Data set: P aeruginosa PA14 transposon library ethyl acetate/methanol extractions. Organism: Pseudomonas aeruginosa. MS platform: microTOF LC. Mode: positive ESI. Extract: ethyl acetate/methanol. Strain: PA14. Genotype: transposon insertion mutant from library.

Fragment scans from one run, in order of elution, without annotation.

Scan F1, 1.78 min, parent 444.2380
244.1289:999 147.0774:310 230.1092:272 227.1024:155 169.1286:153 173.1311:122 204.1087:113 86.0943:112 213.1543:95 213.0909:86

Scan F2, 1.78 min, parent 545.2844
215.1393:999 230.1119:715 331.1621:185 195.0797:172 316.1902:166 231.1216:154 203.1059:124 178.0520:117 70.0606:114 298.1771:108

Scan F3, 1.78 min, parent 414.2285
244.1274:999 147.0745:561 213.1223:459 227.1044:192 130.0509:173 143.1150:161 116.0632:99 245.1385:85 70.0588:74 186.0759:71

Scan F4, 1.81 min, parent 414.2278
244.1298:999 213.1208:414 147.0748:320 227.1019:133 130.0459:130 245.1356:116 70.0631:112 214.1205:61 146.0408:42 143.1186:38

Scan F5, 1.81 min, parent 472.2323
208.1051:999 181.0969:578 229.1204:540 454.2277:504 209.0920:421 183.1138:406 355.1638:383 180.1131:291 338.1369:244 455.2290:234

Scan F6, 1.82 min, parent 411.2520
244.1273:999 213.1240:877 147.0753:632 171.1460:244 245.1347:201 143.1190:189 227.0995:179 130.0449:165 155.1115:130 197.1275:124

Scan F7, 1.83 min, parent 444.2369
230.1134:999 244.1271:547 245.1241:347 213.0878:340 86.0975:328 173.1253:296 147.0711:239 231.1006:226 185.1706:207 198.1248:197

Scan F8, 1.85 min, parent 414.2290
244.1303:999 147.0751:361 227.1040:152 213.1246:134 130.0491:122 245.1324:110 70.0631:77 86.0936:72 143.1179:69 214.1278:62

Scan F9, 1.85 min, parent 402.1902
159.0750:999 187.0734:379 116.0696:368 72.0786:164 258.1458:94 142.0580:88 261.1152:78 267.0817:74 113.0682:68 213.1214:68

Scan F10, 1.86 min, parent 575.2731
428.2126:999 331.1645:446 217.1298:414 245.1266:357 120.0798:271 218.1312:216 429.2128:140 195.1139:137 226.1232:128 234.1079:121

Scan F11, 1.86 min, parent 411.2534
213.1254:999 244.1303:563 147.0762:178 116.0688:122 214.1256:117 143.1205:83 70.0646:62 197.1271:57 130.0470:56 136.0733:53

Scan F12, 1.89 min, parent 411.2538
213.1250:999 171.1487:184 116.0688:150 214.1264:120 244.1290:94 130.0457:40 72.0770:39 197.1171:38 70.0616:36 233.1008:29

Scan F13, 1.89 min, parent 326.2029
213.1239:999 116.0701:236 214.1238:150 190.0303:142 191.0298:88 218.0629:85 229.1557:77 172.0391:75 70.0635:73 166.0807:73

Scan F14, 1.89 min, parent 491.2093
229.1537:999 182.0437:831 171.0768:276 244.1265:263 341.1794:173 70.0622:162 246.0440:155 217.1325:146 183.1458:119 230.1580:119

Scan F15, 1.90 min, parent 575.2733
428.2140:999 331.1639:699 217.1324:627 245.1254:358 226.1228:196 246.1318:171 429.2264:171 120.0815:156 244.1305:152 198.1141:112

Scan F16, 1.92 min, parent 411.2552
213.1249:999 116.0698:110 171.1496:104 214.1264:99 70.0636:54 72.0777:24 117.0746:19 199.1438:16 215.1283:10

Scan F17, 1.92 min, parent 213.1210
211.0873:999 168.0673:513 183.0957:262 196.0660:236 197.0699:106 155.1525:104 71.0678:96 118.0355:84 98.0566:77 138.1285:77

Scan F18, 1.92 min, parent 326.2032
213.1235:999 183.1492:232 214.1213:232 86.0947:211 116.0706:193 70.0629:166 190.0371:142 229.1545:140 152.0715:137 146.0225:121

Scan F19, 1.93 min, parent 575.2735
428.2120:999 331.1608:820 217.1331:699 245.1299:430 429.2172:352 120.0783:311 234.1064:296 314.1357:264 195.1113:258 216.0949:233

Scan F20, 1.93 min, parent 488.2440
244.1314:999 341.1796:911 217.1292:347 229.1541:325 120.0817:313 182.0452:162 130.0508:130 245.1261:119 147.0824:111 342.1754:111

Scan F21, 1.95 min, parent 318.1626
300.1711:999 227.1211:486 301.1665:327 153.1015:302 255.1158:296 70.0603:286 147.1156:175 244.1592:171 181.0992:155 125.0710:149

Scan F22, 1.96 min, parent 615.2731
247.1102:999 229.1572:219 248.1158:163 240.1251:125 369.1771:124 286.1422:107 209.0951:106 351.1662:99 258.1077:98 386.1663:97

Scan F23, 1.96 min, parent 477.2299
229.1540:999 150.0529:260 214.0547:204 249.0887:195 152.0636:118 151.0606:114 157.0885:108 185.0930:96 378.1135:94 168.0650:89

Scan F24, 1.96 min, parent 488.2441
244.1311:999 341.1839:732 217.1332:668 195.1143:285 120.0818:282 245.1388:259 342.1828:212 147.0775:206 229.1543:189 70.0665:163

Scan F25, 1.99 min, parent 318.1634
300.1698:999 227.1175:677 244.1675:364 153.0994:303 84.0796:245 120.0799:242 125.0694:216 160.0765:201 301.1704:184 217.1326:160

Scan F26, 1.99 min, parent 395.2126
155.0913:999 110.0699:752 266.1276:615 217.1185:360 249.0981:250 363.1809:196 267.1217:154 328.1382:153 314.1742:145 235.1185:135

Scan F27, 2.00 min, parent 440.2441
212.1010:999 327.1641:455 184.1079:377 213.0988:295 229.1543:288 211.1427:280 196.0654:277 167.0797:247 230.1168:241 169.1314:173

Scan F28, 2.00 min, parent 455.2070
215.1392:999 245.1136:395 70.0634:195 216.1428:184 195.0761:148 167.0761:132 211.1459:128 181.1001:122 243.1229:102 102.0519:98

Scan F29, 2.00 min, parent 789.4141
314.1724:999 476.2523:751 266.1268:487 315.1764:400 155.0924:363 573.3182:305 652.3526:289 524.3054:256 525.3115:239 244.1235:215

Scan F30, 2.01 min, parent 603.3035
244.1301:999 147.0739:179 245.1290:127 227.1024:93 197.1296:93 360.1878:84 169.1368:77 136.0747:76 233.1268:74 504.2476:66

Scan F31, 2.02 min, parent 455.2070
215.1404:999 216.1467:166 195.0765:135 167.0806:114 169.1330:104 213.0872:81 70.0645:67 102.0534:57 241.0811:57 183.1451:49

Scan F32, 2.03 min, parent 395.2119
110.0716:999 155.0927:827 266.1238:698 249.0970:492 217.1214:305 248.1111:187 328.1440:142 345.1698:131 245.1173:127 221.1028:125

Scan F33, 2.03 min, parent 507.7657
217.1170:999 314.1735:448 474.2087:377 363.1766:290 266.1249:245 346.1536:180 345.1640:159 491.2340:151 446.2153:117 110.0723:112

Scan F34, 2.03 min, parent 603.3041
244.1295:999 197.1275:146 169.1330:105 147.0758:101 261.1221:81 407.1925:71 227.1049:69 245.1340:68 136.0753:50 504.2391:49

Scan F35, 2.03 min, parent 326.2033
183.1469:999 213.1234:407 229.1557:397 190.0290:215 172.0400:198 70.0634:146 116.0739:139 208.1068:133 322.1819:110 185.1644:99

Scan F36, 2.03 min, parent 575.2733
428.2161:999 331.1636:541 217.1308:479 120.0796:254 245.1283:251 230.1162:175 218.1356:149 226.1248:141 126.0534:133 215.1401:114

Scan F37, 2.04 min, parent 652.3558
314.1720:999 217.1190:260 339.2043:207 208.1080:171 322.1785:138 315.1747:106 321.1899:101 634.3568:91 276.1703:76 181.0964:71

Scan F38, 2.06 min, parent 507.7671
217.1175:999 314.1710:646 363.1759:385 474.2086:365 266.1271:306 110.0715:291 346.1530:280 191.0819:267 345.1664:262 237.1134:228

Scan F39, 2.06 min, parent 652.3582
314.1732:999 217.1189:221 339.2029:178 315.1757:175 208.1095:171 634.3562:85 276.1703:76 322.1790:72 209.0967:67 321.1960:65

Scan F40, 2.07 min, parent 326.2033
229.1527:999 183.1499:972 208.1066:734 215.1391:600 322.1769:410 181.0925:393 86.0965:317 190.0300:311 211.1467:292 70.0641:273

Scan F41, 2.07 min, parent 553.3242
244.1304:999 211.1442:316 183.1495:189 212.1040:90 245.1325:81 227.1098:71 310.2137:68 197.1251:56 215.1392:40 217.1164:40

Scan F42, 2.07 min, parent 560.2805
217.1180:999 231.0989:561 203.1024:333 218.1212:130 245.1190:83 244.1271:68 232.0997:67 330.1995:53 185.0926:48 169.0951:46

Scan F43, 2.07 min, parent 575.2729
217.1307:999 428.2134:700 331.1594:610 245.1280:451 120.0798:379 234.1104:341 244.1311:287 429.2188:226 226.1185:206 218.1408:196

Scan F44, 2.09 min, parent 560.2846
217.1187:999 231.0976:612 203.1020:364 218.1206:105 232.1003:62 330.2025:57 140.0718:49 185.0905:43 168.0671:34 204.1044:32

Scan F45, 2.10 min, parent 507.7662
217.1136:999 266.1245:698 363.1777:598 314.1729:512 474.2101:458 183.1490:433 155.0914:398 346.1469:380 197.1301:365 345.1680:286

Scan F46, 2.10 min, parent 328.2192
229.1547:999 70.0631:353 215.1391:296 213.1253:264 183.1488:210 276.1697:169 169.1325:100 116.0701:91 208.1068:87 84.0724:81

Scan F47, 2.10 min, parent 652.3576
314.1707:999 217.1166:273 634.3507:147 315.1706:141 339.2020:121 208.1088:114 322.1740:112 181.1006:90 321.1942:85 209.1007:75

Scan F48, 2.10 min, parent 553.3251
244.1302:999 211.1437:255 212.1028:180 183.1491:147 327.1630:128 245.1295:99 229.1530:84 147.0738:63 230.1145:52 227.1068:50

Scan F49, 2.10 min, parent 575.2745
428.2162:999 217.1301:940 331.1587:920 245.1299:594 226.1185:360 218.1351:343 332.1666:329 120.0795:293 246.1347:284 429.2180:225

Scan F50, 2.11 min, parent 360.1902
229.1499:999 84.0457:211 181.0638:177 227.2790:164 199.1199:158 211.0420:140 111.0910:136 230.1433:133 186.1107:127 247.1368:121

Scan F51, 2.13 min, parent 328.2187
215.1411:999 229.1564:876 70.0649:253 86.0944:233 183.1509:226 230.1545:196 216.1412:170 169.1319:150 116.0701:137 207.0949:108

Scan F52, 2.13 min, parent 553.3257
244.1298:999 211.1424:251 147.0750:106 183.1501:90 245.1303:75 227.1034:47 310.2144:36 197.1283:33 169.1308:33 229.1538:28

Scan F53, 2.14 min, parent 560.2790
217.1167:999 245.1164:526 231.0965:416 203.1032:340 246.1248:101 120.0817:93 185.0774:78 218.1273:76 350.2150:76 554.2942:73

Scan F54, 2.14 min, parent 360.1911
229.1533:999 211.1043:230 86.0929:210 247.1315:207 70.0629:204 181.0983:204 169.1256:135 183.1488:132 187.0859:126 193.1273:118

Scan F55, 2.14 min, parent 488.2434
245.1154:999 217.1346:551 244.1321:504 341.1856:460 120.0814:249 197.1276:165 233.1202:146 203.0991:142 147.0772:137 215.1360:130

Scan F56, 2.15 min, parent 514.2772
415.2183:999 284.1250:687 229.1570:494 197.1293:466 243.1332:387 155.0819:340 254.1479:314 261.1424:314 169.1333:306 256.1354:286

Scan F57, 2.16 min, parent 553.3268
244.1312:999 211.1450:231 147.0761:128 183.1485:128 245.1331:89 227.1039:44 310.2112:34 343.1981:32 70.0620:29 197.1282:26

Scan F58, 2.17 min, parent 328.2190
215.1387:999 229.1548:425 183.1503:228 70.0635:205 169.1341:125 216.1412:112 267.0923:107 86.0975:96 185.1556:90 75.9473:85

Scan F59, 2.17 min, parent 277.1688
211.1448:999 183.1494:884 70.0631:640 244.1296:570 169.1324:563 130.0483:513 86.0950:460 84.0433:365 194.1240:284 227.1056:242

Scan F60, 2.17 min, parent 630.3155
244.1302:999 147.0751:185 391.1981:114 240.1368:99 387.2018:94 245.1314:72 227.1022:72 369.1909:67 129.1008:63 484.2554:39

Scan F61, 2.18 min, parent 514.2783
415.2216:999 284.1257:979 155.0808:478 243.1331:346 416.2207:272 197.1296:271 187.0694:259 169.1342:220 256.1299:199 302.1340:198

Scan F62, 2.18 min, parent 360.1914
229.1550:999 230.1552:197 263.1381:115 245.1050:94 86.1000:92 70.0635:90 49.0696:87 104.0553:84 247.1140:68 287.1328:65

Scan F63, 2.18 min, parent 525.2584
244.1287:999 147.0757:266 245.1336:146 314.1679:117 246.1310:97 183.1489:92 226.1234:90 169.0630:82 130.0498:79 199.1041:71

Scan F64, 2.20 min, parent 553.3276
244.1305:999 211.1452:236 183.1492:149 147.0770:132 245.1320:111 227.1022:62 310.2107:61 343.1934:49 553.3345:37 169.1350:34

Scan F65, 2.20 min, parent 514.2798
284.1250:999 415.2205:674 155.0826:595 197.1265:368 416.2175:307 256.1280:271 243.1351:270 187.0701:216 169.1339:200 397.2025:163

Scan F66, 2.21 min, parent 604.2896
261.1241:999 326.1705:692 227.1020:651 489.2355:614 233.1286:574 197.1275:417 169.1336:403 360.1898:362 136.0755:348 441.2326:265

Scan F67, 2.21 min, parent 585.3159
226.1204:999 472.2417:651 258.1078:625 244.1276:445 355.1647:411 211.1476:395 473.2431:386 101.0709:378 198.1254:340 115.0903:319

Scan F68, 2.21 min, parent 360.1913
229.1556:999 263.1363:229 70.0615:224 183.1483:156 104.0504:136 217.1340:117 230.1630:116 120.0792:90 116.0633:58 231.1587:56

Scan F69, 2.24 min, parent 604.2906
261.1235:999 326.1721:817 227.1036:734 169.1339:690 233.1293:641 197.1288:602 489.2331:562 360.1921:472 136.0751:383 441.2355:304

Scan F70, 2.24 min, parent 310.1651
217.1341:999 244.1605:756 70.0594:419 104.0522:417 147.1083:382 245.1656:367 226.1563:362 120.0832:322 130.0886:280 300.1724:245

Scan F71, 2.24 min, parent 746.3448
244.1675:999 217.1345:672 682.3539:483 746.3520:415 475.1988:140 259.0747:134 226.1584:124 292.1273:124 683.3571:118 147.1121:109

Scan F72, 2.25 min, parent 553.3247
244.1293:999 211.1426:272 229.1531:232 183.1504:171 147.0766:150 213.1220:125 212.1058:108 245.1186:102 230.1207:101 310.1960:55

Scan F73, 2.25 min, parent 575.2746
428.2138:999 217.1314:916 331.1598:626 245.1255:437 120.0788:382 226.1173:284 429.2126:167 198.1259:144 314.1381:144 216.1015:126

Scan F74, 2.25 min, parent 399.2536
229.1555:999 183.1496:253 230.1592:164 86.0915:153 120.0776:140 70.0630:137 143.1215:101 274.8142:88 127.0876:75 169.0724:75

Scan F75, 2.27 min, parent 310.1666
244.1666:999 217.1337:414 147.1115:337 120.0799:315 70.0634:271 84.0791:174 104.0506:160 226.1569:156 130.0858:149 300.1735:131

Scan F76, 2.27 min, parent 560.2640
245.1136:999 169.0962:255 246.1159:116 141.1022:110 217.1310:74 120.0801:71 316.1655:63 392.1797:57 298.1541:38 227.0967:29

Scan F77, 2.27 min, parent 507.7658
217.1185:999 314.1707:791 266.1219:614 474.2082:506 110.0707:450 227.1150:405 191.0789:352 346.1527:352 345.1672:307 181.0932:281

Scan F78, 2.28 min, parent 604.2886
326.1672:999 261.1255:872 233.1261:498 169.1314:426 227.1020:426 197.1241:396 360.1937:378 489.2369:317 136.0763:272 262.1247:229

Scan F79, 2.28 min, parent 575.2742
428.2129:999 217.1297:866 331.1620:639 226.1148:409 245.1350:348 130.0454:269 216.1017:269 235.1207:242 229.1519:220 329.1917:204

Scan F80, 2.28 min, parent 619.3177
244.1643:999 376.1686:370 229.1001:301 328.1600:261 391.2380:201 147.1104:197 488.2806:164 226.1520:156 201.1104:149 245.1568:133

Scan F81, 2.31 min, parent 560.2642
245.1145:999 169.0974:230 141.1018:170 246.1171:91 120.0810:71 217.1308:70 316.1675:55 70.0627:51 392.1791:50 393.1844:23

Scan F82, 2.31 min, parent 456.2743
226.1202:999 357.2134:759 242.1513:664 243.1336:496 197.1286:395 260.1595:328 340.1857:254 198.1244:233 169.1338:223 227.1213:142

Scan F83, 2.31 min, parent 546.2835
233.1284:999 261.1247:965 136.0738:252 279.1314:195 376.1841:174 268.1667:167 234.1331:133 314.1710:121 262.1265:106 143.1153:102

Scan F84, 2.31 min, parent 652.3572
314.1697:999 217.1148:405 315.1762:212 634.3591:200 339.2065:140 209.0944:128 208.1052:123 226.1216:123 321.1904:106 652.3630:93

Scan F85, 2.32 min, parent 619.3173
244.1640:999 376.1714:444 229.1476:413 619.3155:268 230.1133:243 391.2269:236 245.1311:233 217.1268:211 534.2946:192 226.1532:183

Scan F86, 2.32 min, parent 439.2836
211.1444:999 326.2066:885 183.1504:883 229.1532:831 213.1220:422 212.1441:192 70.0635:176 184.1526:146 328.2056:122 306.1489:118

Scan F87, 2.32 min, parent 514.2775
229.1541:999 159.0755:172 230.1578:125 284.1223:115 116.0703:94 187.0799:79 286.1341:79 415.2148:73 241.1248:67 285.1309:64

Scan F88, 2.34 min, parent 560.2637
245.1145:999 169.0956:333 141.1022:165 316.1654:90 246.1174:81 298.1536:78 392.1758:73 120.0790:71 217.1352:68 70.0637:46

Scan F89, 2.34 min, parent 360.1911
229.1528:999 213.1248:312 70.0634:244 217.1327:240 230.1589:208 86.0916:147 121.0883:115 103.0526:108 183.1489:108 171.1378:104

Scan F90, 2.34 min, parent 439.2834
229.1556:999 211.1437:886 326.2066:836 183.1490:829 70.0620:270 213.1241:161 212.1481:149 327.2071:119 116.0687:116 376.1740:113

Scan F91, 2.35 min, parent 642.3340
226.1181:999 472.2387:812 355.1629:597 330.1612:515 312.1634:453 198.1176:376 473.2361:371 429.2322:286 314.1624:249 227.1234:187

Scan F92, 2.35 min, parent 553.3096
229.1545:999 230.1177:694 212.1018:625 440.2526:315 211.1409:293 325.1862:272 183.1496:267 244.1303:252 343.1972:247 326.1776:162

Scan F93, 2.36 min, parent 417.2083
155.0808:999 127.0863:761 120.0784:246 263.1401:138 217.1330:133 156.0849:102 202.1084:84 140.0718:79 303.1520:74 274.1533:66

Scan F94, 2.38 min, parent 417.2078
155.0815:999 127.0853:769 120.0806:179 116.0709:168 217.1315:125 156.0829:100 263.1377:98 70.0638:76 274.1529:55 302.1598:44

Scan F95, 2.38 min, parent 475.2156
229.1541:999 171.0766:194 219.0800:107 230.1561:76 183.1479:57 159.0592:31 213.0914:24 220.0777:24 185.1121:22 153.0793:21

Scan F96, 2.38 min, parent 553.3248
229.1536:999 212.1047:389 211.1438:195 183.1478:189 440.2496:172 325.1871:154 309.1479:145 230.1533:132 343.1959:116 239.1379:97

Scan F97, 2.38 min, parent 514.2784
229.1564:999 230.1525:188 187.0655:122 511.2530:89 386.1037:75 253.0619:74 326.1685:70 468.1997:70 171.0793:65 268.1388:65

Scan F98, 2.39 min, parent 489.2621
233.1281:999 211.1442:975 261.1238:591 136.0741:424 183.1483:392 279.1338:318 263.1404:225 376.1855:152 116.0689:139 262.1225:104

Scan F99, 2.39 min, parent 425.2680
211.1437:999 183.1492:443 169.1334:442 197.1280:374 215.1395:171 70.0625:138 116.0687:102 170.1402:97 212.1486:94 310.2158:74

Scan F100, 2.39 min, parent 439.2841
229.1546:999 326.2070:729 183.1494:643 211.1438:526 230.1554:111 86.0924:105 184.1505:101 327.2104:92 212.1501:83 70.0622:68
